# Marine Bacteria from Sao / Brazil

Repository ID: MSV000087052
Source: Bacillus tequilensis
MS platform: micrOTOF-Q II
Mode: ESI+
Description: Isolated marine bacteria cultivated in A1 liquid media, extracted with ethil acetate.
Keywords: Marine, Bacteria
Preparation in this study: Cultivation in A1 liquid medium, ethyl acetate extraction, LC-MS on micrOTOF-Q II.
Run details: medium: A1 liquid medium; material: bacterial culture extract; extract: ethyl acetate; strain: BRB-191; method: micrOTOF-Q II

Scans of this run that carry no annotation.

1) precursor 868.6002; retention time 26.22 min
852.5663(100) | 593.3644(67) | 581.0859(59) | 278.2491(56) | 718.5562(55) |
575.1704(54) | 560.3740(52) | 633.3949(51) | 836.5004(51) | 147.0696(50) |
527.3798(50) | 376.2302(49) | 343.2211(48) | 473.2992(48)

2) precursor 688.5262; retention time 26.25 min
688.5211(100) | 503.3045(86) | 504.3111(22) | 675.4684(15) | 671.4968(14) |
505.3137(8) | 106.0620(6) | 357.1231(6) | 668.4951(6) | 672.5277(5) |
309.1835(5) | 686.4270(5) | 133.0826(5) | 415.2734(5)

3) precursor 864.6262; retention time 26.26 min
849.6046(100) | 848.5988(98) | 864.6157(60) | 851.5908(52) | 133.0941(26) |
305.2469(26) | 848.8985(25) | 375.2367(23) | 301.2695(23) | 507.5215(22) |
448.7664(21) | 113.1348(19) | 354.2263(19) | 847.6005(19)

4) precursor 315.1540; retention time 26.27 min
315.1574(100) | 297.2365(7) | 313.2280(6) | 105.0687(6) | 298.2246(6) |
300.1187(5) | 111.0246(5) | 159.0620(5) | 194.0446(5) | 134.9885(4) |
93.0074(4) | 170.0950(4) | 146.0573(4) | 108.0375(4)

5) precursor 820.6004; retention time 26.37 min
820.5957(100) | 804.5769(25) | 803.5644(15) | 423.3025(14) | 807.5384(10) |
805.5760(6) | 806.5856(4) | 301.2757(4) | 133.0864(3) | 353.2127(3) |
424.3134(2) | 539.4141(2) | 354.2090(2) | 302.2958(2)

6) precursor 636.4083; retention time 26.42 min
634.4473(100) | 617.4267(84) | 184.0788(35) | 618.4365(34) | 291.2369(27) |
335.2559(26) | 124.9948(25) | 633.4095(24) | 619.4191(16) | 307.2635(11) |
468.3324(11) | 98.9777(11) | 575.4212(10) | 104.1050(9)

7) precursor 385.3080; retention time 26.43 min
385.3056(100) | 325.2958(28) | 109.0994(14) | 105.0694(12) | 369.1256(12) |
275.1961(8) | 284.2283(7) | 343.1269(7) | 107.0866(7) | 327.2832(7) |
91.0489(7) | 326.2918(6) | 277.2194(6) | 331.2524(5)

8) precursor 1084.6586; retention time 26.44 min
1084.6569(100) | 105.0676(49) | 329.1888(24) | 133.0828(8) | 330.1937(7) |
327.1835(5) | 373.2101(5) | 106.0699(4) | 103.0552(3) | 1067.5901(3) |
117.0861(3) | 477.2735(3) | 269.1550(2) | 251.1339(2)

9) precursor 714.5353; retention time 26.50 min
714.5325(100) | 712.4327(12) | 697.5162(11) | 103.0337(10) | 443.3095(9) |
698.5067(9) | 423.3102(7) | 407.3045(6) | 696.4164(6) | 699.4997(5) |
654.4511(5) | 367.2585(4) | 465.3411(4) | 292.2295(4)

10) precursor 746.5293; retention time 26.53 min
746.5364(100) | 729.5120(14) | 103.0370(11) | 730.5224(6) | 443.3054(4) |
423.3042(2) | 133.0867(2) | 301.2719(2) | 325.2327(2) | 731.5401(2) |
117.0826(1) | 273.2495(1) | 429.2349(1) | 331.2218(1)

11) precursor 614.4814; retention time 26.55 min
597.4564(100) | 614.4822(90) | 598.4512(34) | 415.2577(25) | 315.2910(14) |
315.1567(11) | 321.2387(10) | 599.4357(10) | 509.3861(9) | 105.0660(7) |
553.4210(7) | 416.2564(7) | 429.2298(7) | 353.2116(6)

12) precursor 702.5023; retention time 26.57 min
702.5046(100) | 685.4861(18) | 103.0373(12) | 686.4864(7) | 700.4534(4) |
695.4366(3) | 563.4953(3) | 687.4894(2) | 302.2817(2) | 323.1794(2) |
503.3193(1) | 315.2762(1) | 301.2737(1) | 640.4607(1)

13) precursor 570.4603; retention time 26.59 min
553.4281(100) | 570.4586(46) | 554.4299(34) | 371.2303(22) | 315.2874(18) |
270.0266(14) | 105.0684(13) | 327.2006(13) | 372.2277(9) | 509.3797(8) |
568.3284(7) | 555.4236(7) | 465.3722(6) | 133.0939(5)

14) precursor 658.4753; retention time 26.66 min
658.4777(100) | 641.4545(29) | 103.0365(20) | 642.4526(10) | 301.2709(8) |
473.2599(6) | 643.4669(4) | 323.1690(3) | 367.1934(3) | 279.1361(3) |
474.2581(2) | 309.1923(2) | 302.2802(2) | 595.4531(2)

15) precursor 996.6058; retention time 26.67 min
996.6057(100) | 105.0670(85) | 980.5820(13) | 329.1920(12) | 979.5699(11) |
543.3436(10) | 685.4198(10) | 251.1447(9) | 133.0771(8) | 327.1658(8) |
328.1826(8) | 331.1911(7) | 981.5334(7) | 423.3015(7)

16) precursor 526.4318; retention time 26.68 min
509.4081(100) | 327.2020(75) | 510.4055(35) | 328.2043(25) | 105.0721(21) |
315.2814(16) | 511.3799(14) | 273.1399(9) | 524.3997(9) | 465.3792(8) |
133.0832(8) | 283.1834(7) | 117.0889(7) | 377.3221(6)

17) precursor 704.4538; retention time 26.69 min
702.5246(100) | 704.4535(93) | 685.4997(23) | 686.4937(15) | 563.4956(10) |
124.9980(9) | 503.3013(5) | 103.0361(5) | 564.5068(5) | 104.1054(4) |
504.3094(4) | 689.4380(3) | 315.3020(3) | 687.5189(3)

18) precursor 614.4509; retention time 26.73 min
614.4518(100) | 597.4325(51) | 103.0358(42) | 598.4320(18) | 429.2343(15) |
301.2738(14) | 415.2553(7) | 599.4313(7) | 383.2246(5) | 430.2412(5) |
279.1457(4) | 302.2749(4) | 323.1694(4) | 104.0432(3)

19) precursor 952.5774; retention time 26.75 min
105.0698(100) | 936.5460(54) | 952.5717(37) | 550.3489(27) | 133.0822(26) |
510.1766(26) | 641.3748(25) | 923.4440(25) | 273.0906(24) | 495.3335(24) |
113.0981(23) | 122.0640(23) | 397.1590(23) | 515.3828(23)

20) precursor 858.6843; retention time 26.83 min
439.3617(100) | 438.3562(83) | 385.3098(47) | 386.3130(44) | 440.3634(26) |
443.3119(20) | 325.2873(15) | 326.2913(13) | 403.3176(10) | 404.3258(9) |
387.3145(8) | 441.3664(3) | 109.1027(2) | 135.1181(2)

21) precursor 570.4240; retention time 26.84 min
570.4295(100) | 553.4090(93) | 103.0370(78) | 385.2068(39) | 554.4184(30) |
301.2756(27) | 371.2259(19) | 339.2044(15) | 315.2841(10) | 555.4283(9) |
386.2098(8) | 279.1468(8) | 133.0864(8) | 507.3776(7)

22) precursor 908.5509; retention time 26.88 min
105.0662(100) | 444.3177(79) | 491.0377(47) | 306.1864(46) | 493.2688(45) |
706.4744(41) | 501.3209(40) | 527.2074(40) | 433.2977(39) | 443.3005(36) |
789.4853(36) | 567.3305(34) | 474.2290(33) | 363.1718(32)

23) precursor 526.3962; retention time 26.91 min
103.0384(100) | 387.2075(67) | 509.3877(62) | 301.2712(35) | 295.1745(29) |
341.1831(29) | 327.2031(27) | 526.3957(27) | 510.3883(19) | 388.2163(15) |
133.0870(12) | 323.1695(7) | 302.2710(7) | 511.3950(7)

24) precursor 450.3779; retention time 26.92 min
145.1240(100) | 309.1886(36) | 433.3269(24) | 435.3496(22) | 146.1279(20) |
413.2709(20) | 339.2677(19) | 322.0445(15) | 390.2524(15) | 291.1682(14) |
103.0691(14) | 107.0908(13) | 317.2069(13) | 434.3603(13)

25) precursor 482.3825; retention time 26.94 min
103.0397(100) | 465.3613(70) | 283.1729(37) | 297.1559(33) | 301.2761(22) |
466.3578(14) | 133.0829(8) | 104.0377(8) | 419.3275(6) | 279.1407(6) |
315.2816(5) | 363.3088(4) | 284.1748(4) | 407.3412(3)

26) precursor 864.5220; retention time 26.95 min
105.0666(100) | 106.0706(24) | 848.4832(24) | 849.4978(23) | 744.4328(18) |
425.2168(17) | 448.1370(16) | 478.2766(16) | 560.3167(14) | 321.1985(13) |
497.4620(13) | 569.3076(12) | 330.1959(12) | 119.0471(11)

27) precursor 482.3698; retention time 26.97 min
103.0382(100) | 465.3562(48) | 297.1556(31) | 283.1767(22) | 301.2703(11) |
466.3666(10) | 279.1397(9) | 104.0420(8) | 419.3341(7) | 302.2717(6) |
147.0911(5) | 131.0713(4) | 407.3403(4) | 133.0865(4)

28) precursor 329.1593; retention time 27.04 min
109.0987(100) | 115.0486(75) | 135.1128(71) | 327.2177(65) | 144.0853(63) |
327.3629(62) | 270.2086(54) | 91.0466(50) | 255.0995(49) | 275.2674(44) |
254.2409(43) | 284.2359(34) | 129.0045(29) | 144.8611(28)

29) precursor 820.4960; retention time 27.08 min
105.0683(100) | 820.5005(72) | 423.3021(60) | 700.3979(50) | 804.4829(45) |
803.4579(39) | 121.0608(37) | 403.2342(31) | 699.4007(31) | 329.1777(29) |
421.2502(25) | 106.0722(21) | 269.1573(17) | 404.2172(17)

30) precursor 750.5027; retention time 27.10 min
750.5082(100) | 425.2173(18) | 747.5620(17) | 748.5655(15) | 733.5067(10) |
730.5319(9) | 657.4752(8) | 426.2149(5) | 423.3016(5) | 124.9980(4) |
599.4350(4) | 107.0885(4) | 471.3261(3) | 693.3716(3)

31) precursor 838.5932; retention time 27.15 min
440.1264(100) | 439.2784(69) | 661.5560(69) | 309.2094(64) | 563.2383(61) |
443.2367(60) | 437.2908(57) | 492.3276(56) | 746.5099(56) | 387.2504(55) |
496.5596(55) | 680.6283(55) | 444.2998(54) | 357.1658(53)

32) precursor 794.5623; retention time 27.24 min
794.5562(100) | 291.2257(9) | 777.5422(9) | 778.5337(8) | 121.0628(6) |
343.2057(6) | 119.0813(5) | 425.2045(4) | 702.4630(4) | 105.0673(3) |
336.2715(3) | 701.4934(3) | 423.3119(3) | 135.1167(3)

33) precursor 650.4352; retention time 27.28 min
650.4397(100) | 648.4662(18) | 631.4448(16) | 125.0013(7) | 305.2520(7) |
632.4449(6) | 349.2682(4) | 491.2812(4) | 184.0814(3) | 321.2387(3) |
121.0617(2) | 633.4592(2) | 133.0828(2) | 587.4333(2)

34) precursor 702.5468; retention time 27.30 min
685.5056(100) | 503.2912(38) | 686.5114(30) | 563.4993(22) | 425.2348(17) |
517.3242(17) | 613.4356(14) | 315.2782(14) | 564.5092(14) | 700.5192(13) |
423.3169(13) | 353.2170(11) | 133.0695(10) | 270.0440(10)

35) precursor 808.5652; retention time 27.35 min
808.5746(100) | 673.4214(28) | 791.5634(25) | 672.4117(22) | 790.5591(16) |
690.4573(13) | 794.5341(13) | 124.9923(12) | 423.3222(11) | 490.3615(10) |
409.2165(9) | 674.4056(9) | 184.0811(8) | 489.3685(7)

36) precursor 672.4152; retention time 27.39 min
613.3451(100) | 614.3429(42) | 423.3094(24) | 473.2526(16) | 670.4109(15) |
425.2155(14) | 103.0389(13) | 424.3152(10) | 283.2707(10) | 655.4651(10) |
270.0217(10) | 489.3466(7) | 657.4929(7) | 656.4552(6)

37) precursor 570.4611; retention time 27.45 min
553.4277(100) | 371.2278(92) | 570.4589(78) | 273.2470(38) | 554.4355(35) |
372.2316(19) | 419.3302(17) | 379.3066(13) | 327.1997(10) | 555.4158(9) |
361.2776(9) | 358.1465(8) | 377.2657(8) | 274.2390(7)

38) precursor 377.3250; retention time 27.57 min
363.3065(100) | 375.2584(13) | 134.0595(12) | 185.1866(12) | 243.2275(12) |
335.2369(10) | 261.1869(10) | 338.1858(9) | 358.2641(9) | 133.1028(9) |
145.1011(8) | 358.1223(8) | 319.2306(7) | 314.2493(7)

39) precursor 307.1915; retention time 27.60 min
121.0287(100) | 149.0231(97) | 106.0671(11) | 122.0369(8) | 150.0274(8) |
93.0352(5) | 83.0822(5) | 109.0725(4) | 151.0408(4) | 113.0957(4) |
111.0374(4) | 272.1689(4) | 109.8880(4) | 169.0367(3)

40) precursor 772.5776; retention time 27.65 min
772.5754(100) | 756.5294(10) | 423.3013(10) | 115.0838(7) | 755.5343(6) |
291.2293(5) | 332.2464(5) | 109.0972(5) | 349.2521(5) | 757.5640(5) |
603.5370(5) | 157.1187(4) | 416.2273(4) | 425.2881(4)

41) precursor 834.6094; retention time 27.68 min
834.6027(100) | 818.5797(17) | 700.4382(10) | 636.3821(9) | 821.5946(9) |
635.3625(8) | 819.5535(7) | 583.5269(6) | 299.2183(6) | 542.6195(6) |
125.0076(6) | 530.3225(6) | 664.2811(6) | 554.2552(6)

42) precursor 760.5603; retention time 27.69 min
760.5657(100) | 423.3086(6) | 273.2380(5) | 561.3127(5) | 357.1422(4) |
562.3264(4) | 124.9999(4) | 551.4188(4) | 758.5151(3) | 184.0711(3) |
389.2595(3) | 429.2639(3) | 563.3319(3) | 373.1173(3)

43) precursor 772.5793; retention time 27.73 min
772.5701(100) | 423.2993(19) | 755.5605(11) | 756.5645(10) | 331.2422(6) |
603.5236(6) | 424.3130(5) | 430.1459(5) | 389.2755(4) | 765.8053(4) |
115.0766(4) | 757.5657(3) | 291.2129(3) | 373.1338(3)

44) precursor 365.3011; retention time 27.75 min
277.2146(100) | 296.2314(78) | 91.0573(67) | 295.2398(43) | 363.2995(36) |
109.0620(31) | 279.2280(26) | 311.2777(26) | 104.0428(25) | 289.3304(25) |
119.0853(24) | 303.1659(24) | 135.0650(24) | 345.2746(23)

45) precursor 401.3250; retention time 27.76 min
295.2253(100) | 277.2173(74) | 365.3064(55) | 399.3092(20) | 296.2294(20) |
366.3098(18) | 278.2218(16) | 95.0799(13) | 347.2915(9) | 91.0477(9) |
113.0972(8) | 121.0996(8) | 105.0692(5) | 259.2073(5)

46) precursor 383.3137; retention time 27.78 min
277.2129(100) | 291.2273(89) | 295.2299(80) | 91.0510(59) | 121.0763(41) |
95.0745(35) | 368.2851(31) | 165.0846(29) | 103.0505(27) | 365.2999(27) |
105.0681(26) | 278.2116(22) | 104.0559(21) | 273.0220(21)

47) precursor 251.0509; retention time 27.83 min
153.0687(100) | 141.0675(95) | 115.0155(93) | 95.0347(88) | 130.0315(86) |
115.9424(26) | 243.1231(26) | 80.8830(19)

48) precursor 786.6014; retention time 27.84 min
786.5972(100) | 423.3047(9) | 424.3083(9) | 407.2745(7) | 429.2612(6) |
424.4801(4) | 102.0891(3) | 430.2339(3) | 425.2096(3) | 184.0812(3) |
699.3682(3) | 374.2946(3) | 117.0882(3) | 273.1715(2)

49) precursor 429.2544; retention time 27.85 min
285.1664(100) | 121.0657(43) | 107.0623(35) | 317.1335(26) | 291.2173(25) |
295.1779(24) | 271.1606(21) | 93.0608(17) | 119.0420(17) | 335.2503(16) |
411.3210(16) | 133.0836(14) | 105.0650(14) | 395.2935(14)

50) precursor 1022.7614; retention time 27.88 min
1022.7506(100) | 117.0882(9) | 1005.7267(9) | 349.2503(6) | 357.1409(5) |
1007.7292(4) | 401.2771(4) | 710.4473(3) | 310.2126(3) | 99.0772(2) |
115.0668(2) | 691.3146(2) | 529.3846(2) | 323.2507(2)

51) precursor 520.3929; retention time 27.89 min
288.0833(100) | 270.0792(60) | 117.0881(27) | 271.0778(18) | 465.3413(17) |
291.2179(17) | 425.3059(14) | 404.1364(12) | 305.2458(10) | 309.2273(10) |
374.1137(10) | 368.2703(9) | 312.1284(8) | 367.2356(8)

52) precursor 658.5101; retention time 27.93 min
658.5035(100) | 459.2789(94) | 460.2817(26) | 645.4604(22) | 569.3989(22) |
641.4902(19) | 642.4828(15) | 335.2618(7) | 291.2307(7) | 330.2164(7) |
133.0818(6) | 415.2445(6) | 315.2941(6) | 105.0678(4)

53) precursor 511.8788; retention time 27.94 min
509.5527(100) | 509.3187(68) | 110.0545(62) | 327.1990(62) | 102.0831(52) |
119.0837(48) | 322.2697(46) | 357.1510(46) | 495.3864(43) | 372.1976(43) |
277.2076(40) | 318.1997(40) | 107.0859(37) | 374.1487(37)

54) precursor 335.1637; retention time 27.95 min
273.2274(100) | 333.2677(87) | 152.1055(84) | 277.2563(83) | 108.0873(75) |
133.1357(61) | 315.1987(61) | 295.1306(55) | 319.0970(52) | 95.0896(51) |
113.8646(51) | 119.0720(46) | 285.2465(45) | 301.3149(43)

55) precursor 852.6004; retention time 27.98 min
542.1763(100) | 292.0614(64) | 837.5613(49) | 313.1393(40) | 373.2183(36) |
542.3106(35) | 543.1542(35) | 298.1674(33) | 396.3542(30) | 307.2667(30) |
381.2473(28) | 785.6260(28) | 737.4160(28) | 298.2780(27)

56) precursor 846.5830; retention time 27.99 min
846.5856(100) | 357.1477(90) | 411.3531(69) | 110.0720(68) | 692.2977(53) |
446.3094(50) | 330.2292(49) | 477.4101(43) | 125.0940(42) | 288.2058(41) |
387.1225(40) | 293.9020(39) | 373.1517(38) | 521.3862(38)

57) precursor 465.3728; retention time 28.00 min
110.0549(100) | 333.1472(50) | 361.2670(41) | 402.3597(41) | 145.8472(40) |
105.0669(38) | 425.2190(38) | 431.2930(35) | 297.1967(34) | 95.0832(33) |
109.0682(33) | 327.2126(33) | 101.0671(32) | 332.1874(31)

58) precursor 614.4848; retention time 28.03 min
415.2525(100) | 614.4845(55) | 601.4267(31) | 291.2290(29) | 525.3736(24) |
416.2530(22) | 597.4531(15) | 399.2440(14) | 335.2579(9) | 133.0874(9) |
371.2242(7) | 417.2667(6) | 598.4668(6) | 327.1964(6)

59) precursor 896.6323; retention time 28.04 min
608.4884(100) | 758.8292(95) | 366.7643(91) | 462.2791(91) | 618.4550(82) |
424.3310(80) | 588.3362(80) | 530.2263(78) | 567.2645(76) | 793.4623(75) |
115.0782(71) | 118.0877(67) | 500.3972(67) | 292.2684(64)

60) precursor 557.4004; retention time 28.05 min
519.3604(100) | 272.1728(99) | 423.2972(89) | 554.5641(88) | 305.2466(73) |
273.1706(60) | 109.1026(59) | 417.1680(58) | 154.0790(51) | 541.3369(48) |
430.1404(47) | 106.0478(46) | 555.3957(46) | 555.6071(46)
